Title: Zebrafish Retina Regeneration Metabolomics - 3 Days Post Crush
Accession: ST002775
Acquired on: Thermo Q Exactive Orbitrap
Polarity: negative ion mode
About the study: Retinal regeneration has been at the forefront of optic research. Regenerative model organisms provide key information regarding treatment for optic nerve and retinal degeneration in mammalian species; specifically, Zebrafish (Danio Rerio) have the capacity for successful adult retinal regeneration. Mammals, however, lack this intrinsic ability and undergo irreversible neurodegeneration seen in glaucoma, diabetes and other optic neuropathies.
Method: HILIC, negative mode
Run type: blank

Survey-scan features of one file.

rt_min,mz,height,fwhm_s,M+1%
10.06,133.013,4.8e5,9,-
10.10,116.928,2.9e7,5,0
10.10,97.040,4.7e5,31,-
10.13,116.928,3.0e7,5,0
10.20,235.974,5.8e6,201,7
10.25,133.013,5.1e5,24,-
10.27,116.928,3.0e7,4,-
10.29,158.939,5.1e6,8,-
10.30,116.928,3.0e7,7,-
10.30,141.016,1.6e7,20,-
10.30,236.972,2.1e6,208,-
10.30,238.969,3.0e5,191,-
10.30,107.024,2.8e5,252,-
10.32,97.040,4.4e5,12,-
10.32,101.023,2.5e5,8,-
10.32,104.024,2.3e5,13,-
10.34,119.034,4.2e6,17,-
10.36,316.980,3.3e5,159,-
10.37,234.976,5.3e6,90,-
10.43,116.928,3.0e7,7,0
10.43,158.939,5.1e6,16,-
10.44,235.979,3.3e5,203,-
10.48,155.001,3.4e6,10,-
10.50,271.941,6.4e5,235,-
10.50,101.023,2.6e5,17,-
10.51,116.928,2.9e7,4,-
10.53,97.040,4.6e5,4,-
10.53,104.024,2.5e5,6,-
10.55,129.055,3.7e5,62,-
10.60,116.928,2.9e7,5,0
10.62,97.040,4.2e5,5,-
10.65,116.928,2.8e7,4,-
10.65,129.055,3.3e5,4,-
10.65,129.091,3.3e5,45,-
10.67,141.016,1.7e7,20,-
10.67,158.939,5.3e6,5,-
10.67,121.040,3.2e5,294,-
10.67,91.029,3.1e5,318,-
10.67,107.024,2.7e5,43,-
10.67,104.024,2.4e5,12,-
10.69,116.928,2.9e7,5,-
10.69,119.034,4.0e6,7,-
10.71,133.013,4.7e5,4,-
10.74,129.055,3.6e5,39,-
10.76,158.939,5.0e6,6,-
10.76,146.965,8.4e5,148,-
10.76,133.013,4.9e5,4,-
10.78,141.016,1.7e7,6,-
10.79,116.928,2.8e7,7,-
10.79,155.001,3.3e6,5,-
10.83,119.034,4.2e6,4,-
10.83,97.040,5.0e5,15,-
10.83,109.040,3.3e5,93,-
10.88,119.034,4.3e6,7,-
10.90,116.928,2.8e7,5,-
10.92,97.040,4.8e5,6,-
10.92,104.024,2.3e5,5,-
10.93,117.928,3.1e6,8,-
10.95,155.001,3.4e6,9,-
10.95,133.013,5.1e5,12,-
10.95,101.023,2.5e5,26,-
10.97,116.928,2.9e7,6,-
11.02,116.928,3.0e7,5,0
11.02,141.016,1.5e7,18,-
11.04,146.965,8.1e5,27,-
11.06,119.034,4.2e6,13,-
11.07,97.040,4.8e5,10,-
11.09,158.939,4.6e6,20,-
11.11,155.001,3.9e6,9,-
11.11,117.928,3.6e6,6,-
11.18,116.928,3.3e7,4,0
11.18,133.013,6.3e5,13,-
11.21,114.933,1.9e6,333,-
11.23,529.464,3.5e5,9,38
11.25,116.928,3.6e7,6,0
11.28,141.016,1.1e7,9,-
11.28,289.897,3.7e5,325,-
11.30,117.928,4.3e6,4,-
11.30,138.019,2.5e5,174,-
11.32,116.928,4.0e7,4,-
11.32,97.040,3.6e5,14,-
11.33,141.016,1.0e7,4,-
11.33,158.939,5.5e6,12,-
11.33,155.001,5.2e6,13,-
11.33,133.013,7.2e5,9,-
11.37,114.933,2.2e6,7,-
11.37,134.894,2.5e5,14,-
11.39,116.928,4.6e7,6,-
11.39,117.928,5.5e6,14,-
11.39,290.895,3.1e5,62,31
11.40,129.055,3.6e5,13,-
11.42,116.928,4.6e7,8,-
11.44,158.939,6.9e6,6,-
11.46,134.894,2.6e5,5,-
11.47,116.928,5.5e7,9,-
11.51,133.013,9.3e5,10,-
11.53,129.091,3.9e5,49,9
11.53,182.988,3.7e5,13,-
11.54,392.906,2.4e5,50,25
11.56,155.001,6.5e6,14,-
11.56,434.863,4.0e5,41,26
11.58,158.939,1.1e7,8,-
11.58,117.928,6.5e6,13,-
11.58,157.123,1.0e6,389,-
11.58,293.892,3.4e5,40,13
11.60,116.928,6.3e7,15,0
11.60,311.903,7.9e5,43,-
11.60,370.870,6.3e5,34,28
11.60,312.900,5.1e5,42,-
11.61,310.903,3.8e6,43,-
11.61,292.892,1.7e6,42,-
11.61,129.091,4.1e5,8,-
11.61,374.896,3.3e5,48,21
11.63,119.034,3.6e6,5,-
11.65,159.939,1.5e6,13,-
11.65,133.013,1.2e6,8,-
11.70,116.928,6.2e7,7,-
11.70,194.906,3.0e6,4,-
11.70,294.832,2.5e5,15,26
11.72,158.939,2.4e7,8,-
11.72,155.001,8.3e6,10,-
11.72,159.939,2.8e6,4,-
11.72,216.854,1.8e6,13,-
11.72,233.925,7.5e5,53,14
11.72,129.055,3.8e5,13,-
11.77,116.928,6.3e7,4,0
11.79,194.906,1.9e6,4,-
11.79,133.076,2.7e5,10,-
11.81,155.001,1.1e7,5,-
11.81,117.928,8.1e6,5,8
11.81,114.933,3.7e6,23,-
11.82,116.928,7.4e7,5,0
11.82,158.939,4.1e7,6,-
11.82,232.925,5.3e6,52,-
11.82,159.939,4.7e6,6,-
11.82,292.947,1.2e6,49,-
11.82,234.922,4.7e5,53,-
11.82,156.998,3.6e5,27,-
11.82,179.038,3.6e5,97,-
11.82,138.019,3.4e5,62,-
11.82,256.962,3.2e5,47,-
11.88,117.928,8.0e6,7,-
11.88,216.854,2.1e6,22,-
11.88,314.929,5.4e5,64,-
11.93,133.013,2.4e6,17,-
11.93,121.029,1.9e6,85,-
11.93,129.055,4.7e5,13,-
11.93,82.029,2.4e5,21,-
11.94,158.939,4.9e7,9,-
11.94,159.939,5.5e6,10,-
11.98,155.001,9.8e6,8,-
12.01,116.928,6.8e7,15,-
12.01,118.932,5.4e5,15,-
12.01,129.055,5.1e5,16,-
12.03,101.023,2.6e5,39,-
12.05,159.939,5.6e6,8,-
12.05,156.944,2.5e6,32,-
12.05,158.942,2.6e5,44,-
12.05,379.253,2.3e5,81,-
12.07,99.925,7.6e5,28,-
12.07,134.894,4.5e5,25,-
12.17,116.928,6.4e7,13,0
12.17,155.001,8.9e6,9,-
12.17,117.928,7.0e6,13,-
12.17,133.013,2.6e6,18,-
12.17,121.029,2.0e6,16,-
12.17,134.894,4.1e5,4,-
12.19,216.854,2.0e6,24,-
12.19,99.925,7.0e5,18,-
12.19,129.091,3.6e5,13,-
12.28,117.928,6.5e6,7,-
12.28,183.934,6.5e5,12,-
12.29,116.928,6.0e7,13,-
12.35,132.923,3.2e5,43,-
12.38,158.938,4.8e7,6,-
12.38,117.928,6.8e6,7,-
12.38,101.023,2.5e5,12,-
12.49,158.939,4.6e7,4,-
12.49,156.944,2.5e6,39,-
12.49,129.055,5.2e5,31,-
12.49,101.980,2.3e5,22,-
12.52,129.091,4.0e5,80,11
12.56,116.928,5.8e7,14,-
12.56,216.854,1.9e6,4,-
12.57,121.029,2.0e6,61,-
12.57,132.923,3.3e5,6,-
12.61,158.939,4.8e7,7,-
12.61,155.001,7.9e6,10,-
12.61,216.854,1.9e6,18,-
12.61,186.103,7.7e5,182,-
12.63,159.939,5.4e6,27,-
12.63,182.988,3.0e6,98,-
12.63,183.934,1.0e6,50,-
12.63,201.906,9.8e5,195,-
12.63,99.925,7.5e5,35,-
12.63,134.894,6.7e5,20,-
12.63,133.076,3.5e5,151,-
12.63,156.921,2.8e5,58,-
12.68,101.023,2.8e5,28,-
12.68,101.980,2.4e5,10,-
12.70,158.939,4.6e7,14,-
12.70,117.928,6.0e6,4,-
12.70,84.008,1.7e6,43,-
12.71,116.928,5.5e7,8,0
12.71,133.013,2.8e6,39,-
12.73,119.034,3.3e6,32,-
12.80,117.928,6.0e6,4,-
12.82,129.055,4.8e5,27,-
12.83,141.016,5.8e6,7,-
12.87,138.019,3.3e5,74,-
12.90,116.928,5.3e7,23,-
12.92,101.023,2.4e5,4,-
12.94,117.928,5.4e6,7,-
12.94,130.956,3.3e5,42,-
12.97,141.016,5.4e6,101,-
12.99,216.854,1.7e6,9,-
12.99,134.894,1.1e6,17,-
12.99,132.923,3.6e5,10,-
13.03,130.956,4.2e5,5,-
13.04,117.928,5.4e6,4,-
13.06,136.891,4.5e5,23,-
13.13,132.923,3.9e5,10,-
13.20,116.928,4.9e7,7,-
13.24,159.939,5.0e6,5,-
13.25,158.938,4.4e7,10,-
13.25,216.854,1.7e6,64,-
13.25,130.956,5.1e5,14,-
13.25,129.055,4.7e5,7,-
13.29,116.928,5.0e7,17,-
13.31,130.956,5.3e5,6,-
13.32,116.930,2.8e5,19,-
13.34,155.001,6.6e6,6,-
13.36,136.891,6.3e5,20,-
13.43,159.939,4.8e6,4,-
13.43,119.034,3.2e6,27,-
13.45,183.934,9.7e5,89,-
13.48,158.938,4.5e7,16,-
13.48,159.939,5.1e6,4,-
13.50,136.891,7.1e5,8,-
13.50,129.055,4.5e5,16,-
13.50,101.023,3.0e5,92,-
13.52,132.923,3.9e5,27,-
13.55,130.956,5.5e5,12,-
13.59,99.925,6.2e5,7,-
13.60,159.939,5.0e6,6,-
13.62,116.928,4.9e7,14,0
13.62,130.956,5.4e5,7,-
13.64,119.034,3.3e6,15,-
13.65,158.938,4.4e7,19,-
13.65,159.939,5.1e6,5,-
13.65,99.925,6.4e5,14,-
13.65,136.891,6.3e5,14,-
13.69,116.928,4.7e7,9,0
13.76,159.939,5.1e6,14,-
13.85,116.928,4.8e7,10,0
13.85,155.001,6.6e6,19,-
13.85,84.008,1.8e6,70,-
13.85,130.956,5.7e5,6,-
13.86,119.034,3.3e6,21,-
13.88,99.925,6.5e5,4,-
13.90,136.891,6.2e5,7,-
13.95,116.928,4.9e7,8,-
13.99,116.928,4.7e7,4,0
14.00,130.956,5.8e5,8,-
14.00,132.923,4.1e5,24,-
14.02,99.925,6.7e5,16,-
14.11,117.928,5.0e6,8,-
14.11,130.956,6.0e5,6,-
14.16,155.001,6.7e6,23,-
14.16,159.939,5.1e6,8,-
14.16,136.891,6.4e5,29,-
14.16,129.055,4.9e5,51,-
14.18,116.928,5.0e7,17,0
14.21,158.939,4.4e7,30,-
14.21,130.956,6.0e5,7,-
14.23,116.928,4.4e7,4,-
14.23,132.923,4.2e5,7,-
14.28,119.034,3.2e6,18,-
14.28,99.925,6.2e5,7,-
14.32,174.887,6.8e5,105,-
14.35,130.956,5.9e5,5,-
14.35,132.923,4.4e5,7,-
14.42,129.091,3.8e5,74,-
14.46,99.925,5.9e5,4,-
14.49,130.956,6.0e5,8,-
14.53,116.928,4.4e7,5,-
14.53,117.928,5.1e6,6,-
14.54,99.925,6.3e5,7,-
14.56,116.928,4.8e7,10,-
14.56,159.939,4.9e6,13,-
14.58,130.956,5.7e5,4,-
14.65,183.934,8.9e5,20,-
14.65,99.925,6.4e5,4,-
14.67,155.001,6.7e6,8,-
14.68,132.923,4.5e5,13,-
14.72,130.956,6.1e5,10,-
14.82,158.938,4.3e7,7,-
14.82,155.001,6.6e6,7,-
14.82,141.016,5.0e6,16,-
14.82,159.939,4.9e6,10,-
14.84,116.928,4.7e7,17,0
14.89,119.034,3.2e6,9,-
14.91,159.939,4.9e6,6,-
14.91,130.956,6.1e5,12,-
14.98,159.939,5.0e6,4,-
14.98,99.925,6.1e5,20,-
